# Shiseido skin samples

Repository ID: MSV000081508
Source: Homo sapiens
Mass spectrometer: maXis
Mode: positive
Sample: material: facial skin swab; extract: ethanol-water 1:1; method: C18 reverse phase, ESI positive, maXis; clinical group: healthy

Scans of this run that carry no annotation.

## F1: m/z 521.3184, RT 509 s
```
519.458 : 4%
519.410 : 9%
519.012 : 5%
518.485 : 9%
475.056 : 9%
466.905 : 4%
443.422 : 12%
442.361 : 20%
442.259 : 3%
441.355 : 100%
353.240 : 7%
353.099 : 13%
352.255 : 2%
350.232 : 7%
265.111 : 6%
261.069 : 3%
190.924 : 10%
160.914 : 10%
```

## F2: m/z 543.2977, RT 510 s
```
543.293 : 100%
540.541 : 11%
527.807 : 15%
500.161 : 19%
498.795 : 13%
478.238 : 14%
465.421 : 17%
464.400 : 34%
463.399 : 19%
452.754 : 10%
423.341 : 18%
336.989 : 12%
300.793 : 11%
239.150 : 14%
223.912 : 17%
184.885 : 12%
133.095 : 20%
124.092 : 21%
```

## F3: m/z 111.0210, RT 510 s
```
111.093 : 69%
111.065 : 41%
111.050 : 20%
110.071 : 100%
```

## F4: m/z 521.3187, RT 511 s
```
503.439 : 13%
493.725 : 6%
455.227 : 14%
442.370 : 16%
441.355 : 100%
441.318 : 14%
395.080 : 14%
354.962 : 15%
340.851 : 9%
320.856 : 29%
309.278 : 14%
291.017 : 5%
290.899 : 10%
208.909 : 14%
190.909 : 21%
184.890 : 16%
99.079 : 14%
```

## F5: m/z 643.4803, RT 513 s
```
643.475 : 100%
640.536 : 13%
588.431 : 11%
574.670 : 9%
573.429 : 10%
564.347 : 11%
457.339 : 11%
411.356 : 11%
384.776 : 10%
382.806 : 9%
357.143 : 10%
309.290 : 11%
289.253 : 11%
284.807 : 11%
281.250 : 10%
244.129 : 9%
242.217 : 11%
241.082 : 10%
```

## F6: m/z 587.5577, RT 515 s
```
587.550 : 100%
585.420 : 5%
551.309 : 3%
547.351 : 4%
541.351 : 5%
531.278 : 6%
527.443 : 4%
525.415 : 4%
493.270 : 4%
405.364 : 4%
293.072 : 3%
282.023 : 4%
268.255 : 5%
188.900 : 4%
181.121 : 3%
164.929 : 4%
122.034 : 5%
97.101 : 3%
```

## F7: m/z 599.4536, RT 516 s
```
599.449 : 100%
597.404 : 4%
582.452 : 2%
578.453 : 3%
561.252 : 4%
518.785 : 4%
488.873 : 3%
484.656 : 4%
467.308 : 2%
387.276 : 5%
385.744 : 6%
382.770 : 4%
376.116 : 2%
318.824 : 3%
284.819 : 4%
283.263 : 12%
240.241 : 5%
162.906 : 4%
```

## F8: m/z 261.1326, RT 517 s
```
261.132 : 100%
259.154 : 7%
187.095 : 7%
176.908 : 9%
159.112 : 8%
```

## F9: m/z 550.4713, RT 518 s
```
550.466 : 21%
547.363 : 5%
537.991 : 6%
533.440 : 7%
527.893 : 5%
527.396 : 6%
513.014 : 9%
510.023 : 6%
455.845 : 7%
407.343 : 5%
349.899 : 5%
282.271 : 8%
277.889 : 5%
172.141 : 12%
171.138 : 100%
135.975 : 8%
115.983 : 7%
89.059 : 8%
```

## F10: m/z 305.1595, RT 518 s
```
305.159 : 100%
281.904 : 5%
263.883 : 2%
263.325 : 3%
258.885 : 3%
245.945 : 5%
236.998 : 4%
234.900 : 4%
171.011 : 5%
140.903 : 4%
```

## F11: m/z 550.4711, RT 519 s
```
550.467 : 13%
548.400 : 15%
547.816 : 18%
533.447 : 16%
519.991 : 10%
491.279 : 13%
488.711 : 12%
435.876 : 9%
299.070 : 11%
296.258 : 9%
282.282 : 21%
281.083 : 14%
257.279 : 13%
208.923 : 11%
190.091 : 13%
172.139 : 9%
171.136 : 100%
127.110 : 11%
```

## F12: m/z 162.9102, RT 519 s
```
136.836 : 32%
136.171 : 22%
106.067 : 100%
```

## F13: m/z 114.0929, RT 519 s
```
114.092 : 100%
96.082 : 17%
```

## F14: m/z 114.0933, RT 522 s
```
114.250 : 4%
114.093 : 100%
113.070 : 13%
```

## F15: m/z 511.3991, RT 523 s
```
511.395 : 100%
479.316 : 18%
475.452 : 12%
465.011 : 13%
455.017 : 12%
416.725 : 13%
383.269 : 13%
367.329 : 10%
356.820 : 11%
347.163 : 13%
344.124 : 12%
340.900 : 11%
284.821 : 12%
282.281 : 14%
220.930 : 21%
190.907 : 12%
175.004 : 14%
162.912 : 17%
```

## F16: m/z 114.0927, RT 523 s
```
114.091 : 100%
113.139 : 9%
```

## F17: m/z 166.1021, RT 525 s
```
166.102 : 100%
138.094 : 18%
125.084 : 27%
125.069 : 25%
124.086 : 31%
```

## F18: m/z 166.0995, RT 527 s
```
166.101 : 100%
125.083 : 20%
124.088 : 45%
122.993 : 14%
```

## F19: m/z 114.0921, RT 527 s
```
114.093 : 100%
96.081 : 10%
```

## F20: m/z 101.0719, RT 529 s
```
101.547 : 5%
101.255 : 3%
101.106 : 13%
101.093 : 11%
101.071 : 100%
```

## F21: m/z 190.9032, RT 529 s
```
174.095 : 56%
149.061 : 100%
148.090 : 66%
110.087 : 75%
92.904 : 56%
```

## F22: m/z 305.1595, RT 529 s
```
305.158 : 100%
303.045 : 8%
268.840 : 4%
263.889 : 6%
263.828 : 9%
228.893 : 7%
226.186 : 6%
194.869 : 8%
164.920 : 6%
151.985 : 9%
138.904 : 10%
136.077 : 9%
```

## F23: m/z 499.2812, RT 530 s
```
497.383 : 59%
497.347 : 78%
489.931 : 11%
444.717 : 77%
367.337 : 52%
328.140 : 88%
285.111 : 72%
253.043 : 49%
252.857 : 54%
249.310 : 19%
237.095 : 100%
190.895 : 60%
173.157 : 88%
161.929 : 90%
108.092 : 83%
91.066 : 82%
```

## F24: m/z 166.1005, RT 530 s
```
166.101 : 100%
148.955 : 13%
137.967 : 20%
120.981 : 14%
108.083 : 24%
83.058 : 17%
80.950 : 16%
```

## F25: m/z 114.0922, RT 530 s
```
114.094 : 100%
114.054 : 26%
113.113 : 13%
```

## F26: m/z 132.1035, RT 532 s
```
132.102 : 82%
86.095 : 100%
```

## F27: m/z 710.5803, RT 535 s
```
710.575 : 100%
708.658 : 5%
708.569 : 4%
708.542 : 4%
660.909 : 4%
657.401 : 5%
542.657 : 4%
532.682 : 6%
383.142 : 3%
284.266 : 4%
273.200 : 4%
233.188 : 4%
172.142 : 6%
171.139 : 94%
151.154 : 4%
141.172 : 6%
117.091 : 5%
111.104 : 4%
```

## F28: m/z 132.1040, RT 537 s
```
132.103 : 100%
90.515 : 5%
86.096 : 11%
```

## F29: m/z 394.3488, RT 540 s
```
394.348 : 100%
226.954 : 13%
```

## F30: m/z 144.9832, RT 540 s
```
144.980 : 53%
131.959 : 9%
123.963 : 17%
121.967 : 100%
103.955 : 29%
```

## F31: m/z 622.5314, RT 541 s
```
620.632 : 14%
579.589 : 10%
558.645 : 16%
540.013 : 9%
518.414 : 10%
481.261 : 11%
439.283 : 13%
428.293 : 16%
394.966 : 11%
351.961 : 28%
349.276 : 19%
331.948 : 14%
326.847 : 11%
286.281 : 13%
190.904 : 11%
172.136 : 12%
171.138 : 100%
163.078 : 15%
```

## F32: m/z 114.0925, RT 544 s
```
114.091 : 100%
114.061 : 11%
```

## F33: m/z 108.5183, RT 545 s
```
108.519 : 13%
97.010 : 100%
```

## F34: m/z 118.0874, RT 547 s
```
118.088 : 100%
118.052 : 21%
```

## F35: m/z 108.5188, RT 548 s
```
87.005 : 100%
```

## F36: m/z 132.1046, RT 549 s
```
132.102 : 100%
121.027 : 33%
111.021 : 38%
100.037 : 13%
86.096 : 71%
```

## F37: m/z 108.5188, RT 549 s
```
108.084 : 100%
108.057 : 67%
107.968 : 83%
```

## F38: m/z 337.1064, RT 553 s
```
337.111 : 100%
335.258 : 12%
335.222 : 41%
335.160 : 20%
291.110 : 17%
205.157 : 13%
197.832 : 4%
```

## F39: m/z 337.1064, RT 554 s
```
337.102 : 100%
335.318 : 16%
328.878 : 7%
315.072 : 12%
296.216 : 14%
289.861 : 14%
279.092 : 18%
278.908 : 14%
277.169 : 4%
199.171 : 17%
```

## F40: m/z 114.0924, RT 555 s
```
114.091 : 100%
```

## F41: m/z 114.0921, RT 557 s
```
114.092 : 100%
96.080 : 16%
```

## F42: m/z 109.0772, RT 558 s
```
109.076 : 100%
92.948 : 10%
```

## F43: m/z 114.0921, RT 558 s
```
114.126 : 10%
114.093 : 100%
114.052 : 12%
```

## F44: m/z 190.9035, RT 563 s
```
151.064 : 89%
132.070 : 100%
117.021 : 93%
```

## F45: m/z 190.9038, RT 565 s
```
190.900 : 100%
173.964 : 91%
169.965 : 12%
150.103 : 38%
120.949 : 50%
```

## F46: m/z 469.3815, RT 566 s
```
469.380 : 100%
467.530 : 15%
467.405 : 10%
467.373 : 8%
467.259 : 9%
456.702 : 8%
440.798 : 8%
422.780 : 12%
359.179 : 10%
342.777 : 11%
336.142 : 12%
299.150 : 13%
274.892 : 14%
107.966 : 15%
```

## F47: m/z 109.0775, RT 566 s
```
109.074 : 100%
99.512 : 18%
```

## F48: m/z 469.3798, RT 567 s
```
469.384 : 100%
453.302 : 14%
437.147 : 8%
432.742 : 4%
330.956 : 13%
302.016 : 19%
300.883 : 18%
287.326 : 4%
287.171 : 12%
242.973 : 16%
240.239 : 11%
191.181 : 4%
184.881 : 16%
176.064 : 16%
133.972 : 15%
```

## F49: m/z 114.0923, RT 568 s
```
114.092 : 100%
86.098 : 25%
```

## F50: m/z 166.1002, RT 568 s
```
166.099 : 100%
136.960 : 13%
107.049 : 12%
```

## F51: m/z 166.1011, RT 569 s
```
166.099 : 100%
151.100 : 19%
148.089 : 51%
137.071 : 25%
125.092 : 19%
125.075 : 23%
124.086 : 38%
123.070 : 19%
```

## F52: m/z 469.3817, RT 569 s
```
469.382 : 100%
426.881 : 9%
422.777 : 7%
420.895 : 13%
420.797 : 3%
351.146 : 11%
309.951 : 14%
291.045 : 11%
287.182 : 29%
272.100 : 18%
265.259 : 6%
218.918 : 14%
216.927 : 15%
206.898 : 13%
190.907 : 15%
153.056 : 10%
```

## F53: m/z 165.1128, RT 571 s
```
165.111 : 100%
138.098 : 19%
124.090 : 17%
107.056 : 21%
```

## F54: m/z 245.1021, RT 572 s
```
245.099 : 100%
176.070 : 12%
171.085 : 16%
```

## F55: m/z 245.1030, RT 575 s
```
245.102 : 100%
187.012 : 25%
```

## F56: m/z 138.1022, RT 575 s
```
138.104 : 100%
92.057 : 25%
```

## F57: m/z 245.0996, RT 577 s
```
245.098 : 100%
211.130 : 31%
197.985 : 7%
190.118 : 27%
187.092 : 30%
150.107 : 20%
107.962 : 16%
```

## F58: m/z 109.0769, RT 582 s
```
109.077 : 100%
99.513 : 15%
```

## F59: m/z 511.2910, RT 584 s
```
509.506 : 24%
466.784 : 10%
445.021 : 11%
373.111 : 8%
360.773 : 10%
342.773 : 13%
342.097 : 9%
282.271 : 14%
260.890 : 10%
254.249 : 25%
162.908 : 9%
160.946 : 12%
147.116 : 9%
144.937 : 28%
142.938 : 100%
106.965 : 11%
101.067 : 9%
80.948 : 13%
```

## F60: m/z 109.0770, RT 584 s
```
109.078 : 100%
99.513 : 24%
```
